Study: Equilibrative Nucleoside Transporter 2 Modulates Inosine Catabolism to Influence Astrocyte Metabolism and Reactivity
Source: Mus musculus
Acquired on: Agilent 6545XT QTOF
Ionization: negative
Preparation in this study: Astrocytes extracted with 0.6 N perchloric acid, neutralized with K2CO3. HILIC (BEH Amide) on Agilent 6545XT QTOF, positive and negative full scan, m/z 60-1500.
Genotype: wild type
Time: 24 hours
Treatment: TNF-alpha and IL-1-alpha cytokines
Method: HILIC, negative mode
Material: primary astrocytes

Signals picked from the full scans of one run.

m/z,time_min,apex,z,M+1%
200.0,1.89,3.1e3,-,-
92.9,1.89,2.3e3,-,-
134.0,1.89,1.3e3,-,-
166.0,1.89,1.3e3,-,-
257.9,1.89,7.1e2,-,-
146.0,1.89,7.0e2,-,-
181.0,1.89,6.2e2,-,-
234.0,1.90,7.3e2,-,-
232.9,1.90,4.3e2,-,-
199.0,1.91,1.7e3,-,-
97.0,1.91,1.5e3,-,-
99.0,1.97,5.4e2,-,-
70.9,2.04,3.6e2,-,-
199.0,2.08,7.8e2,-,-
134.9,2.11,4.1e2,-,-
258.9,2.12,3.7e3,1,14
257.9,2.12,7.7e2,-,-
130.9,2.12,5.1e2,-,-
146.0,2.13,1.0e3,-,-
232.9,2.13,6.4e2,-,-
83.0,2.13,1.3e4,-,-
85.0,2.13,4.2e3,-,-
98.9,2.14,2.0e5,1,0
94.9,2.14,1.0e3,-,-
92.9,2.15,1.7e3,-,-
134.9,2.17,3.7e2,-,-
118.0,2.18,5.0e2,-,-
162.8,2.18,4.9e2,-,-
219.0,2.18,3.6e2,-,-
157.0,2.18,8.1e2,-,-
257.9,2.18,4.1e2,-,-
100.0,2.19,3.8e2,-,-
164.1,2.20,5.3e2,-,-
160.8,2.21,4.7e2,-,-
146.0,2.25,1.2e3,-,-
89.0,2.26,9.2e2,-,-
355.1,2.34,6.6e2,-,-
216.1,2.36,1.9e3,-,-
260.1,2.37,3.5e3,1,11
159.1,2.37,1.4e3,-,-
329.1,2.38,3.7e2,-,-
218.1,2.40,1.2e3,-,-
141.0,2.43,7.3e2,-,-
65.0,2.43,6.7e2,-,-
130.1,2.46,1.5e3,-,-
154.9,2.46,5.4e2,-,-
59.0,2.47,4.1e2,-,-
72.0,2.48,7.9e2,-,-
257.9,2.48,3.9e2,-,-
197.0,2.50,1.5e3,-,-
134.1,2.50,5.9e2,-,-
214.0,2.51,4.9e4,1,6
117.0,2.51,9.3e2,-,-
451.0,2.51,5.4e2,-,-
89.0,2.51,4.2e2,-,-
199.0,2.52,4.7e2,-,-
236.0,2.52,4.2e2,-,-
140.0,2.52,4.0e2,-,-
328.0,2.55,1.4e3,-,-
219.0,2.55,9.1e2,-,-
108.0,2.55,4.3e2,-,-
151.0,2.56,3.8e3,-,-
148.0,2.56,1.1e3,-,-
334.1,2.56,7.9e2,-,-
67.0,2.57,7.4e2,-,-
212.0,2.58,1.8e3,-,-
217.0,2.58,4.5e2,-,-
128.0,2.59,7.6e3,-,-
237.1,2.59,2.3e3,-,-
146.0,2.59,5.0e2,-,-
173.0,2.63,6.9e2,-,-
77.0,2.64,1.5e3,-,-
165.0,2.64,1.2e3,-,-
121.0,2.65,3.7e3,1,10
77.0,2.67,1.9e3,-,-
141.0,2.68,4.2e2,-,-
271.0,2.74,1.7e3,-,-
249.0,2.75,1.0e3,-,-
146.0,2.77,1.1e3,-,-
190.0,2.77,4.8e2,-,-
59.0,2.88,7.2e2,-,-
141.0,2.88,5.3e2,-,-
352.1,2.88,2.0e3,-,-
206.0,2.89,4.1e2,-,-
249.0,2.91,1.5e3,-,-
180.1,2.92,5.7e2,-,-
116.1,2.95,6.5e2,-,-
67.0,2.99,3.6e2,-,-
271.0,3.00,1.8e3,-,-
237.1,3.00,7.1e2,-,-
128.0,3.03,3.8e3,-,-
82.0,3.05,1.0e3,-,-
124.0,3.06,9.6e4,1,2
80.0,3.06,3.6e4,-,-
249.0,3.06,2.6e3,-,-
173.0,3.13,3.6e2,-,-
114.1,3.14,8.9e2,-,-
217.0,3.16,1.7e3,-,-
201.0,3.16,1.2e3,-,-
181.1,3.18,6.7e2,-,-
95.0,3.19,6.4e2,-,-
187.1,3.20,4.3e2,-,-
173.0,3.23,1.2e3,-,-
154.9,3.23,9.2e2,-,-
135.0,3.25,5.1e2,-,-
119.0,3.29,4.3e3,-,-
141.0,3.30,2.5e3,-,-
392.9,3.30,1.8e3,-,-
490.9,3.30,1.4e3,-,-
115.0,3.30,1.1e3,-,-
294.9,3.30,9.1e2,-,-
159.0,3.30,5.5e2,-,-
394.9,3.30,5.3e2,-,-
492.9,3.30,5.0e2,-,-
644.8,3.31,4.1e2,-,-
742.8,3.31,3.9e2,-,-
842.8,3.31,3.9e2,-,-
588.8,3.32,3.0e3,-,-
310.9,3.32,2.5e3,-,-
508.9,3.32,9.6e2,-,-
410.9,3.32,7.6e2,-,-
408.9,3.32,3.9e3,-,-
590.8,3.32,1.1e3,-,-
686.8,3.33,4.6e3,1,10
506.9,3.33,3.0e3,1,11
604.9,3.33,1.9e3,-,-
312.9,3.33,4.9e2,-,-
784.8,3.34,3.6e3,1,14
882.8,3.34,2.6e3,-,-
786.8,3.34,2.1e3,1,14
690.8,3.34,3.9e2,-,-
982.7,3.35,2.1e3,1,22
688.8,3.35,1.9e3,-,-
884.8,3.35,1.5e3,1,17
744.8,3.36,2.0e4,-,-
980.7,3.36,2.6e3,1,23
1178.7,3.36,7.7e2,-,-
883.8,3.37,4.9e2,-,-
788.8,3.37,4.5e2,-,-
1078.7,3.37,1.2e3,1,40
606.9,3.37,7.3e2,-,-
1274.7,3.37,3.8e2,-,-
1080.7,3.38,1.1e3,-,-
1176.7,3.38,5.4e2,-,-
61.0,3.38,4.9e2,-,-
158.0,3.39,9.2e3,-,-
1276.7,3.39,4.1e2,-,-
647.9,3.40,3.2e3,-,-
157.0,3.42,3.7e5,-,-
648.9,3.42,1.4e4,1,9
990.8,3.42,3.8e2,1,87
646.9,3.43,4.5e4,-,-
745.9,3.44,2.5e3,-,-
746.8,3.46,1.3e4,-,-
159.0,3.47,1.6e4,-,-
353.9,3.48,4.2e3,-,-
748.8,3.48,1.6e3,-,-
650.9,3.48,1.6e3,-,-
747.8,3.48,1.3e3,-,-
1042.8,3.48,5.8e2,-,-
744.8,3.49,3.1e4,-,-
844.8,3.50,7.4e3,-,-
453.9,3.50,1.1e3,-,-
356.9,3.50,7.4e2,-,-
1041.8,3.50,5.0e2,-,-
1040.8,3.52,2.1e3,-,-
160.0,3.53,5.7e2,-,-
1333.7,3.53,3.6e2,-,-
842.8,3.54,1.5e4,1,11
845.8,3.54,9.4e2,-,-
1039.8,3.55,1.0e3,-,-
451.9,3.57,4.6e3,-,-
1237.7,3.57,4.5e2,-,-
1089.8,3.57,3.7e2,-,-
1284.7,3.58,3.9e2,1,112
354.9,3.59,1.4e4,1,6
257.0,3.59,2.6e3,-,-
1235.7,3.59,6.1e2,-,-
1238.7,3.60,3.5e2,-,-
1138.8,3.61,1.0e3,1,39
1088.8,3.61,3.8e2,-,-
942.8,3.62,4.0e3,1,15
1236.7,3.62,9.6e2,-,-
1234.7,3.62,6.4e2,-,-
1334.7,3.62,5.9e2,1,61
454.9,3.62,1.2e3,-,-
1137.8,3.62,5.5e2,-,-
548.9,3.63,4.4e4,1,6
255.0,3.63,2.4e4,1,5
452.9,3.63,1.8e4,-,-
846.8,3.63,1.3e3,-,-
1187.7,3.64,4.7e2,-,-
940.8,3.65,6.3e3,1,16
1038.8,3.65,2.7e3,-,-
1136.8,3.65,9.3e2,-,-
944.8,3.65,8.7e2,-,-
88.0,3.65,7.8e2,-,-
59.0,3.66,1.7e5,1,1
352.9,3.66,9.9e4,-,-
450.9,3.66,9.6e4,-,-
866.8,3.72,4.8e2,-,-
1022.8,3.75,1.0e3,1,36
964.8,3.75,3.7e2,-,-
768.8,3.76,3.9e2,-,-
630.9,3.77,1.2e4,1,8
728.9,3.77,7.1e3,1,14
826.9,3.77,4.7e3,1,16
924.8,3.77,2.1e3,-,-
572.9,3.77,3.8e2,-,-
434.9,3.77,3.4e4,1,5
337.0,3.77,2.8e4,1,4
239.0,3.77,1.6e4,1,5
532.9,3.77,1.5e4,1,7
908.9,3.77,1.7e3,-,-
812.9,3.77,1.2e3,-,-
670.8,3.77,5.1e2,-,-
419.0,3.78,3.2e4,1,5
516.9,3.78,1.5e4,-,-
614.9,3.78,1.1e4,1,9
712.9,3.78,6.5e3,-,-
794.9,3.78,5.0e3,-,-
810.9,3.78,4.2e3,-,-
714.9,3.78,2.0e3,-,-
518.9,3.78,1.7e3,-,-
321.0,3.79,4.5e4,1,4
501.0,3.79,2.2e4,1,7
599.0,3.79,1.2e4,-,-
681.0,3.79,1.2e4,-,-
778.9,3.79,6.5e3,-,-
696.9,3.79,6.2e3,-,-
601.0,3.79,1.6e3,-,-
1024.8,3.79,7.1e2,-,-
403.0,3.80,5.8e4,1,5
485.0,3.80,4.1e4,1,6
665.0,3.80,2.0e4,1,10
583.0,3.80,1.7e4,1,9
747.0,3.80,1.6e4,1,10
763.0,3.80,7.2e3,-,-
927.0,3.80,1.9e3,-,-
1008.9,3.80,1.3e3,-,-
97.0,3.80,5.4e2,-,-
928.9,3.80,4.6e2,-,-
141.0,3.81,8.1e5,1,2
223.0,3.81,8.4e4,1,3
567.0,3.81,3.2e4,1,7
829.0,3.81,6.5e3,1,14
911.0,3.81,2.8e3,1,21
649.0,3.82,4.1e4,1,7
731.0,3.82,2.9e4,1,11
993.0,3.82,1.6e3,-,-
1075.0,3.82,7.0e2,-,-
305.0,3.82,1.9e5,1,4
813.0,3.82,1.3e4,1,12
895.0,3.82,4.7e3,1,18
977.0,3.82,3.2e3,1,25
1059.0,3.82,1.1e3,1,32
1018.0,3.82,4.3e2,-,-
387.0,3.83,2.6e5,1,5
469.0,3.83,1.4e5,1,6
551.0,3.83,7.9e4,1,7
633.0,3.83,6.9e4,1,9
715.0,3.83,4.4e4,1,9
797.0,3.83,1.4e4,1,11
879.0,3.83,5.0e3,1,14
961.0,3.83,2.2e3,1,24
345.0,3.83,1.6e3,-,-
1043.0,3.83,8.6e2,-,-
1141.0,3.83,7.7e2,-,-
985.0,3.83,6.3e2,-,-
1223.0,3.83,4.9e2,-,-
1010.0,3.83,4.5e2,-,-
739.0,3.84,9.6e2,-,-
821.0,3.84,8.0e2,-,-
903.0,3.84,5.0e2,-,-
1067.0,3.84,4.1e2,-,-
575.0,3.85,1.6e3,-,-
657.0,3.85,1.4e3,-,-
493.0,3.85,1.4e3,-,-
837.0,3.85,1.1e3,-,-
755.0,3.85,1.1e3,-,-
919.0,3.85,7.0e2,-,-
1001.0,3.85,7.0e2,-,-
411.0,3.86,3.0e3,-,-
329.0,3.86,2.6e3,-,-
345.0,3.86,2.5e3,-,-
591.0,3.86,1.7e3,-,-
263.0,3.86,1.2e3,-,-
673.0,3.86,1.2e3,-,-
427.0,3.86,1.0e3,-,-
852.9,3.86,8.1e2,-,-
934.9,3.86,6.4e2,-,-
509.0,3.86,6.3e2,-,-
606.9,3.87,9.8e2,-,-
509.0,3.87,9.6e2,-,-
770.9,3.87,8.4e2,-,-
786.9,3.87,5.5e2,-,-
525.0,3.87,5.0e2,-,-
427.0,3.87,1.2e3,-,-
181.0,3.87,1.0e3,-,-
524.9,3.87,7.0e2,-,-
598.9,3.87,4.2e2,-,-
247.0,3.88,1.0e3,-,-
622.9,3.88,6.1e2,-,-
99.0,3.89,1.6e3,-,-
337.0,3.89,5.7e2,-,-
159.0,3.89,4.6e2,-,-
376.9,3.89,4.6e2,-,-
442.9,3.90,5.6e2,-,-
638.9,3.90,4.7e2,-,-
540.9,3.90,4.6e2,-,-
157.0,3.91,5.8e3,-,-
217.0,3.91,4.7e2,-,-
156.0,3.91,4.2e2,-,-
360.9,3.92,9.4e2,-,-
221.0,3.93,8.9e2,-,-
88.0,3.93,4.5e2,-,-
119.0,3.94,6.2e3,1,7
227.1,3.95,9.9e2,-,-
278.9,3.95,5.8e2,-,-
145.1,4.01,9.6e3,1,5
100.9,4.01,5.7e3,1,6
83.0,4.01,2.6e3,-,-
127.1,4.01,1.6e3,-,-
74.0,4.01,1.1e3,-,-
183.0,4.01,5.8e2,-,-
167.0,4.01,5.7e2,-,-
128.0,4.01,5.7e2,-,-
98.9,4.02,2.1e4,-,-
85.0,4.02,9.1e2,-,-
154.9,4.02,3.8e2,-,-
104.0,4.07,1.4e3,-,-
87.0,4.07,4.4e2,-,-
61.0,4.08,5.4e2,-,-
242.1,4.13,1.1e4,1,7
316.1,4.13,3.9e3,1,10
171.0,4.14,5.6e2,-,-
99.0,4.14,5.5e2,-,-
85.0,4.19,1.5e4,-,-
129.0,4.20,1.2e3,-,-
151.0,4.20,5.3e2,-,-
167.0,4.20,4.7e2,-,-
86.0,4.21,6.4e2,-,-
87.0,4.22,1.8e3,-,-
131.0,4.23,3.8e2,-,-
214.0,4.26,5.8e3,1,6
140.0,4.26,9.1e2,-,-
536.1,4.26,3.7e2,-,-
98.9,4.27,2.1e4,-,-
79.0,4.27,1.2e3,-,-
100.9,4.28,6.0e3,-,-
83.0,4.28,2.0e3,-,-
320.1,4.31,4.5e2,-,-
101.0,4.35,5.5e2,-,-
99.0,4.36,9.4e2,-,-
125.0,4.36,8.3e2,-,-
179.1,4.37,4.9e4,1,4
161.0,4.37,3.2e3,-,-
87.0,4.37,2.9e3,-,-
359.1,4.37,8.9e2,-,-
71.0,4.37,5.6e2,-,-
73.0,4.45,4.6e3,-,-
117.0,4.45,9.9e2,-,-
173.0,4.46,3.7e2,-,-
130.1,4.46,1.5e3,-,-
421.1,4.47,5.7e3,1,13
88.0,4.47,2.2e3,-,-
306.1,4.47,2.0e3,-,-
174.0,4.47,1.4e3,-,-
459.0,4.47,5.4e2,-,-
115.0,4.47,4.0e2,-,-
146.0,4.48,5.8e2,-,-
147.0,4.48,5.8e2,-,-
103.0,4.48,4.1e2,-,-
419.1,4.49,5.2e3,1,16
457.0,4.49,5.4e2,-,-
184.0,4.51,1.9e3,-,-
102.1,4.52,2.3e4,1,4
146.0,4.52,1.9e4,1,4
128.0,4.52,3.9e3,-,-
168.0,4.52,1.3e3,-,-
61.0,4.56,4.6e2,-,-
307.1,4.61,6.7e2,-,-
88.0,4.63,9.2e3,-,-
132.0,4.63,8.3e3,1,5
170.0,4.63,9.0e2,-,-
154.0,4.64,5.0e2,-,-
114.0,4.64,4.0e2,-,-
115.0,4.65,3.6e3,-,-
71.0,4.65,3.3e3,-,-
133.0,4.66,3.5e3,-,-
73.0,4.66,2.1e3,-,-
89.0,4.66,1.2e3,-,-
110.1,4.68,6.6e2,-,-
225.1,4.69,2.1e3,-,-
160.1,4.69,6.7e2,-,-
272.1,4.76,3.9e2,-,-
217.0,4.81,4.7e2,-,-
386.0,4.83,1.8e3,-,-
79.0,4.85,3.4e3,-,-
81.0,4.86,2.0e3,-,-
